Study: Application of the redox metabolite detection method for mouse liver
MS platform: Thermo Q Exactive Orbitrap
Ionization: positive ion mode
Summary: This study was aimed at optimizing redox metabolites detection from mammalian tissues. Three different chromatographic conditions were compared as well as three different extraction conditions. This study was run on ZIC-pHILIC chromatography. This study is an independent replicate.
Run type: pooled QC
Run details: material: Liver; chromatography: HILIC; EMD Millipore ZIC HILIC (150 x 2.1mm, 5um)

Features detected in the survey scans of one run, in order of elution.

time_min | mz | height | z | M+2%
8.67 | 157.122 | 2.4e4 | - | -
8.67 | 164.107 | 2.1e4 | - | -
8.70 | 415.076 | 6.3e4 | - | -
8.70 | 74.060 | 5.9e4 | - | -
8.70 | 245.082 | 5.9e4 | - | -
8.70 | 200.023 | 3.7e4 | - | -
8.70 | 109.101 | 3.5e4 | - | -
8.70 | 199.144 | 3.3e4 | - | -
8.70 | 381.297 | 2.8e4 | - | -
8.70 | 509.324 | 2.8e4 | - | -
8.70 | 567.091 | 2.6e4 | - | -
8.70 | 760.219 | 2.2e4 | - | -
8.70 | 169.086 | 2.2e4 | - | -
8.70 | 211.181 | 1.9e4 | - | -
8.72 | 216.066 | 6.9e4 | - | -
8.72 | 193.095 | 6.0e4 | - | -
8.72 | 688.113 | 5.3e4 | - | -
8.72 | 339.060 | 4.4e4 | - | -
8.72 | 115.075 | 4.0e4 | - | -
8.72 | 333.106 | 3.4e4 | - | -
8.72 | 703.111 | 2.6e4 | - | -
8.72 | 445.120 | 2.6e4 | - | -
8.72 | 159.100 | 2.4e4 | - | -
8.75 | 165.001 | 4.0e4 | - | -
8.75 | 203.043 | 3.3e4 | - | -
8.75 | 214.253 | 2.1e4 | - | -
8.77 | 236.073 | 7.1e4 | - | -
8.77 | 186.160 | 6.7e4 | - | -
8.77 | 156.069 | 4.9e4 | - | -
8.77 | 194.033 | 4.9e4 | - | -
8.77 | 413.266 | 4.7e4 | - | -
8.77 | 425.287 | 4.6e4 | - | -
8.77 | 557.247 | 4.6e4 | - | -
8.77 | 184.046 | 4.5e4 | - | -
8.77 | 687.146 | 4.4e4 | - | -
8.77 | 211.029 | 4.3e4 | - | -
8.77 | 138.091 | 4.0e4 | - | -
8.77 | 709.129 | 4.0e4 | - | -
8.77 | 221.063 | 3.9e4 | - | -
8.77 | 495.076 | 3.9e4 | - | -
8.77 | 187.070 | 3.1e4 | - | -
8.77 | 408.368 | 3.0e4 | - | -
8.77 | 293.174 | 3.0e4 | - | -
8.77 | 338.182 | 2.8e4 | - | -
8.80 | 357.064 | 6.5e4 | - | -
8.80 | 399.081 | 6.4e4 | - | -
8.80 | 154.059 | 5.8e4 | - | -
8.80 | 205.057 | 5.7e4 | - | -
8.80 | 255.018 | 4.4e4 | - | -
8.80 | 573.078 | 3.6e4 | - | -
8.80 | 556.441 | 3.4e4 | - | -
8.80 | 279.039 | 3.1e4 | - | -
8.80 | 111.055 | 3.0e4 | - | -
8.80 | 441.297 | 2.8e4 | - | -
8.80 | 124.041 | 2.4e4 | - | -
8.80 | 393.024 | 2.0e4 | - | -
8.82 | 386.146 | 6.7e4 | - | -
8.82 | 98.984 | 6.6e4 | - | -
8.82 | 407.076 | 4.4e4 | - | -
8.82 | 367.066 | 3.1e4 | - | -
8.82 | 120.044 | 2.8e4 | - | -
8.85 | 156.083 | 6.3e4 | - | -
8.85 | 132.082 | 5.6e4 | - | -
8.85 | 385.003 | 5.3e4 | - | -
8.85 | 294.122 | 4.9e4 | - | -
8.85 | 401.214 | 4.8e4 | - | -
8.85 | 366.129 | 4.5e4 | - | -
8.85 | 242.985 | 4.1e4 | - | -
8.85 | 166.108 | 3.7e4 | - | -
8.85 | 210.089 | 3.4e4 | - | -
8.85 | 236.977 | 3.4e4 | - | -
8.85 | 301.074 | 3.1e4 | - | -
8.85 | 333.070 | 2.7e4 | - | -
8.85 | 145.050 | 2.3e4 | - | -
8.87 | 156.070 | 7.4e4 | - | -
8.90 | 379.072 | 7.0e4 | - | -
8.90 | 571.082 | 5.2e4 | - | -
8.90 | 118.079 | 5.1e4 | - | -
8.90 | 552.074 | 3.0e4 | - | -
8.92 | 219.047 | 5.9e4 | - | -
8.92 | 480.083 | 5.1e4 | - | -
8.92 | 575.113 | 4.9e4 | - | -
8.92 | 217.107 | 3.5e4 | - | -
8.92 | 178.131 | 3.1e4 | - | -
8.95 | 345.010 | 4.7e4 | - | -
8.95 | 88.112 | 3.3e4 | - | -
8.95 | 337.011 | 3.3e4 | - | -
8.95 | 238.180 | 3.3e4 | - | -
8.97 | 350.181 | 7.3e4 | - | -
8.97 | 72.081 | 5.5e4 | - | -
8.97 | 302.994 | 5.3e4 | - | -
8.97 | 520.064 | 4.8e4 | - | -
8.97 | 168.138 | 4.7e4 | - | -
8.97 | 226.159 | 4.2e4 | - | -
8.97 | 328.054 | 3.8e4 | - | -
8.97 | 181.122 | 3.2e4 | - | -
8.97 | 360.977 | 3.2e4 | - | -
8.97 | 220.178 | 3.1e4 | - | -
8.97 | 187.133 | 2.9e4 | - | -
9.00 | 469.046 | 6.5e4 | - | -
